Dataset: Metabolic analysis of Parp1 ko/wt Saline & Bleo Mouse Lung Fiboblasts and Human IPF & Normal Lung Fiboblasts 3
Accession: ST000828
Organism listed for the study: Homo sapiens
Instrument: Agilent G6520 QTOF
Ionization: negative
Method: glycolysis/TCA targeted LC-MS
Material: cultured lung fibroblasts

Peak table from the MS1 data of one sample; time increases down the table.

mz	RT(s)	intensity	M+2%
801.558	202	1.6e3	-
741.498	202	1.3e3	-
253.216	203	1.5e3	-
783.521	203	1.4e3	-
279.232	203	1.4e3	-
757.500	203	1.0e3	-
847.443	203	7.5e2	-
843.509	204	1.0e3	-
353.203	206	1.6e3	-
731.495	206	1.4e3	-
757.980	206	8.2e2	-
183.005	206	7.0e2	-
780.561	207	1.2e3	-
788.537	207	1.1e3	-
705.473	207	9.8e2	-
479.293	207	9.7e2	-
749.853	207	9.4e2	-
323.187	207	8.9e2	-
302.070	207	7.8e2	-
691.454	208	2.9e3	-
309.173	208	1.5e3	-
715.973	208	9.4e2	-
732.489	208	7.3e2	-
193.060	209	1.7e3	-
279.227	209	1.1e3	-
395.386	209	1.0e3	-
397.224	210	7.9e2	-
92.927	210	7.4e2	-
250.144	211	2.6e3	-
253.094	211	1.4e3	-
171.099	211	1.2e3	-
158.121	211	8.3e2	-
687.504	212	8.9e2	-
153.053	212	8.2e2	-
381.372	213	1.4e3	-
176.089	213	8.7e2	-
393.372	214	1.7e3	-
256.058	214	1.0e3	-
715.510	214	9.9e2	-
199.168	214	8.1e2	-
426.967	215	2.1e3	-
391.358	215	1.1e3	-
134.072	216	1.2e3	-
693.975	216	1.2e3	-
1008.008	216	1.1e3	-
280.046	217	1.7e3	-
225.026	217	1.2e3	-
183.008	217	1.1e3	-
123.045	217	1.1e3	-
1007.998	217	9.7e2	-
151.058	218	2.0e3	-
573.105	218	7.0e2	-
391.354	219	1.1e3	-
241.057	220	1.8e3	-
235.181	220	1.0e3	-
340.205	220	7.9e2	-
353.341	221	2.2e3	-
208.071	221	1.3e3	-
177.039	221	7.7e2	-
351.326	221	7.3e2	-
271.081	221	7.1e2	-
71.014	222	1.6e3	-
574.457	222	1.0e3	-
129.091	222	1.0e3	-
453.277	222	8.5e2	-
763.518	222	7.7e2	-
387.324	223	1.1e3	-
253.090	223	1.0e3	-
298.046	223	8.5e2	-
305.019	223	8.0e2	-
683.589	223	7.7e2	-
434.236	224	1.7e3	-
385.308	224	1.1e3	-
794.164	224	8.7e2	-
251.134	224	7.7e2	-
646.129	224	7.7e2	-
340.329	225	1.5e3	-
795.165	225	1.0e3	38
720.147	225	8.8e2	-
410.240	225	8.7e2	-
479.217	225	8.5e2	-
383.306	225	7.6e2	-
361.309	226	2.5e3	-
721.143	226	1.0e3	-
383.299	226	1.0e3	-
1031.015	226	9.8e2	-
153.054	226	7.2e2	-
149.010	227	2.2e3	-
275.168	227	2.1e3	-
325.309	227	2.1e3	-
176.045	227	1.5e3	-
463.286	227	1.2e3	-
395.270	227	9.6e2	-
278.054	228	1.7e3	-
237.116	228	9.5e2	-
128.035	229	1.4e3	-
436.285	229	1.2e3	-
336.296	229	1.1e3	-
530.299	229	9.7e2	-
794.174	229	7.6e2	-
305.015	229	7.6e2	-
828.988	229	6.9e2	-
298.152	230	1.8e3	-
335.057	230	8.2e2	-
370.271	230	8.1e2	-
242.173	230	7.2e2	-
181.070	231	2.2e3	-
386.238	231	1.8e3	-
101.023	231	1.8e3	-
116.971	231	1.2e3	-
485.270	231	9.8e2	-
647.126	231	8.5e2	-
762.516	231	7.9e2	-
209.068	231	7.0e2	-
499.364	231	7.0e2	-
393.249	232	1.2e3	-
437.271	232	1.1e3	-
720.328	232	9.0e2	-
722.146	232	7.4e2	-
85.029	233	1.5e3	-
247.040	233	1.4e3	-
461.269	233	1.0e3	-
323.294	233	9.9e2	-
821.439	233	8.2e2	-
675.499	233	7.9e2	-
721.324	234	2.3e3	-
369.246	234	1.1e3	-
298.156	234	1.1e3	-
391.242	234	9.1e2	-
326.192	235	6.9e2	-
285.100	236	2.9e3	-
134.894	236	2.2e3	-
480.309	236	1.1e3	-
437.276	236	9.2e2	-
761.543	236	7.0e2	-
511.324	237	1.8e3	-
722.329	237	1.1e3	-
360.222	237	8.0e2	-
345.255	237	8.0e2	-
728.995	238	1.7e3	-
151.054	238	9.9e2	-
131.033	238	9.7e2	-
796.021	238	9.3e2	-
999.017	238	8.7e2	-
286.272	239	1.4e3	-
343.243	239	1.4e3	-
908.046	239	1.2e3	-
381.240	239	9.4e2	-
150.934	239	8.0e2	-
489.339	239	7.7e2	-
364.213	240	3.0e3	-
368.246	240	1.3e3	-
780.026	240	1.1e3	-
349.275	240	9.2e2	-
330.412	240	7.5e2	-
154.944	241	7.0e2	-
342.244	242	1.7e3	-
359.290	242	1.5e3	-
319.239	243	2.8e3	-
358.248	243	1.6e3	-
218.032	243	1.4e3	-
883.994	243	7.9e2	-
136.890	244	7.3e2	-
464.328	245	2.1e3	-
485.305	245	1.9e3	-
1062.018	245	8.4e2	-
299.006	245	7.4e2	-
167.038	245	7.0e2	-
485.309	246	1.9e3	-
299.256	246	1.3e3	-
345.248	246	9.7e2	-
895.553	246	7.7e2	-
366.224	247	1.5e3	-
143.034	247	1.4e3	-
726.542	247	1.0e3	-
595.395	247	8.3e2	-
358.243	248	1.4e3	-
378.239	249	1.2e3	-
259.240	249	1.0e3	-
149.040	249	8.4e2	-
779.571	249	7.0e2	-
315.230	250	2.5e3	-
794.527	250	1.7e3	-
321.232	251	1.5e3	-
378.235	251	1.2e3	-
752.554	251	8.6e2	-
738.509	251	7.5e2	-
128.069	251	7.1e2	-
899.568	253	1.2e3	35
867.537	254	2.7e3	-
907.533	254	2.6e3	-
744.550	254	1.7e3	-
131.035	255	7.7e2	-
176.987	255	7.3e2	-
493.317	255	7.3e2	-
994.026	255	7.3e2	-
895.559	256	8.6e2	102
375.222	257	2.2e3	-
870.555	257	2.2e3	-
299.258	257	1.9e3	-
868.542	257	1.5e3	-
318.229	257	8.7e2	-
900.563	257	7.6e2	-
879.504	258	8.6e2	-
271.235	259	2.2e3	-
779.578	259	7.6e2	-
889.567	260	3.0e3	-
1176.234	260	2.8e3	-
843.537	260	2.3e3	-
1008.005	260	1.1e3	-
437.299	261	7.6e2	-
199.006	262	2.3e3	-
310.280	262	9.3e2	-
378.084	262	8.4e2	-
316.212	262	7.1e2	-
467.302	263	1.0e3	-
291.209	264	1.7e3	-
436.296	265	2.3e3	-
311.160	265	2.2e3	-
884.004	265	9.9e2	-
121.031	266	2.4e3	-
353.213	266	1.4e3	-
481.311	266	1.2e3	-
379.080	266	1.2e3	-
831.502	266	1.0e3	-
265.215	267	8.3e2	-
299.009	267	7.4e2	-
807.501	268	2.4e3	-
342.152	268	7.8e2	-
901.549	268	7.0e2	-
271.228	269	2.5e3	-
166.033	269	2.0e3	-
275.200	270	2.8e3	-
240.066	270	1.3e3	-
181.063	270	9.8e2	-
433.279	271	2.6e3	-
559.301	271	2.4e3	-
193.052	271	2.0e3	-
809.509	271	9.0e2	-
225.076	271	7.6e2	-
365.220	271	7.3e2	-
293.192	272	1.6e3	-
275.056	272	9.0e2	-
189.005	272	7.8e2	-
349.205	273	1.7e3	-
399.253	273	1.4e3	-
132.092	273	8.4e2	-
150.934	273	8.1e2	-
176.988	273	8.0e2	-
243.208	273	8.0e2	-
239.200	274	2.7e3	-
383.229	274	1.5e3	-
298.248	274	7.2e2	-
252.207	275	1.3e3	-
719.151	275	7.1e2	-
512.304	276	2.1e3	-
212.086	276	7.9e2	-
343.390	276	7.0e2	-
379.206	277	3.0e3	-
381.213	277	2.1e3	-
325.213	277	1.3e3	-
195.139	277	7.8e2	-
720.148	277	7.4e2	-
240.072	278	1.5e3	-
914.589	279	7.5e2	-
869.553	280	1.3e3	-
533.285	281	2.3e3	-
166.032	281	1.7e3	-
226.188	281	1.4e3	-
305.019	281	1.2e3	-
323.190	281	1.2e3	-
249.031	281	9.7e2	-
407.264	281	7.8e2	-
151.047	281	7.5e2	-
347.011	281	7.2e2	-
271.086	282	7.5e2	-
305.015	282	7.3e2	-
203.007	282	7.2e2	-
447.132	282	7.1e2	-
167.107	283	1.2e3	-
715.971	283	1.0e3	-
719.145	283	8.7e2	-
229.199	284	1.6e3	-
330.252	284	1.5e3	-
208.107	284	1.4e3	-
269.239	285	2.9e3	-
235.178	285	1.2e3	-
359.223	286	1.2e3	-
247.168	287	1.2e3	-
152.035	287	7.4e2	-
529.256	288	3.0e3	-
239.195	288	1.4e3	-
247.042	289	1.6e3	-
505.255	290	1.0e3	-
357.931	290	9.5e2	-
361.236	290	7.4e2	-
645.128	290	6.9e2	-
275.051	291	9.4e2	-
530.267	291	9.4e2	-
307.236	292	2.4e3	-
171.100	292	1.1e3	-
323.044	292	8.7e2	-
353.190	293	2.4e3	-
243.195	293	1.4e3	-
749.522	293	9.9e2	-
795.517	293	8.1e2	-
723.512	293	8.0e2	-
271.084	293	7.3e2	-
339.210	294	1.1e3	-
166.037	294	1.0e3	-
114.031	294	9.6e2	-
363.233	294	6.9e2	-
151.050	295	8.2e2	-
347.007	295	6.9e2	-
237.150	296	1.8e3	-
261.058	296	1.7e3	-
243.068	296	1.5e3	-
941.002	296	1.5e3	-
379.243	296	1.2e3	-
897.019	296	9.4e2	-
183.003	296	7.4e2	-
481.962	296	7.3e2	-
807.500	296	7.0e2	-
335.226	297	2.8e3	-
300.203	297	1.2e3	-
354.195	297	7.7e2	-
999.012	297	7.2e2	-
479.225	298	9.9e2	-
331.206	299	2.9e3	-
281.399	299	7.7e2	-
349.004	299	7.2e2	-
277.213	300	2.9e3	-
114.029	300	1.4e3	-
228.081	300	1.4e3	-
1046.006	300	8.3e2	-
897.009	300	7.9e2	-
154.946	301	8.0e2	-
211.169	302	1.1e3	-
293.200	303	1.6e3	-
913.579	303	9.7e2	-
275.055	303	7.5e2	-
309.175	303	7.5e2	-
195.135	303	7.2e2	-
245.141	304	1.2e3	-
239.162	305	2.1e3	-
228.079	305	1.5e3	-
150.039	305	8.2e2	-
793.521	305	7.8e2	-
309.278	305	7.8e2	-
682.588	306	8.4e2	-
195.137	306	8.3e2	-
150.042	306	7.3e2	-
557.287	307	9.3e2	-
345.244	307	9.1e2	-
113.020	307	8.3e2	-
766.535	307	7.4e2	-
181.060	308	1.5e3	-
112.986	308	1.1e3	-
341.111	308	8.4e2	-
235.177	308	8.1e2	-
264.056	308	8.1e2	-
197.154	309	2.1e3	-
378.088	309	1.8e3	-
188.022	309	9.1e2	-
375.216	310	8.0e2	-
247.040	311	1.8e3	-
116.971	311	1.2e3	-
299.002	311	9.5e2	-
630.388	311	9.1e2	-
380.082	311	8.8e2	-
151.049	311	7.6e2	-
347.008	311	6.9e2	-
1007.996	312	9.3e2	-
766.527	312	8.5e2	-
287.001	313	1.8e3	-
540.186	313	8.3e2	-
828.987	313	7.4e2	-
472.178	314	1.4e3	-
586.247	314	1.3e3	-
168.041	314	1.2e3	-
684.597	314	9.1e2	-
221.016	314	8.8e2	-
488.247	315	2.1e3	41
538.189	315	1.5e3	-
221.064	315	9.3e2	-
884.002	315	7.7e2	-
280.222	316	2.6e3	-
218.033	316	8.8e2	-
150.934	316	7.5e2	-
117.017	316	7.0e2	-
151.045	317	7.5e2	-
117.074	318	2.2e3	-
249.033	318	1.5e3	-
197.071	318	1.1e3	-
630.382	318	9.4e2	-
185.153	319	2.8e3	-
296.134	319	2.6e3	-
215.163	319	1.6e3	-
518.283	319	1.2e3	58
305.016	320	7.7e2	-
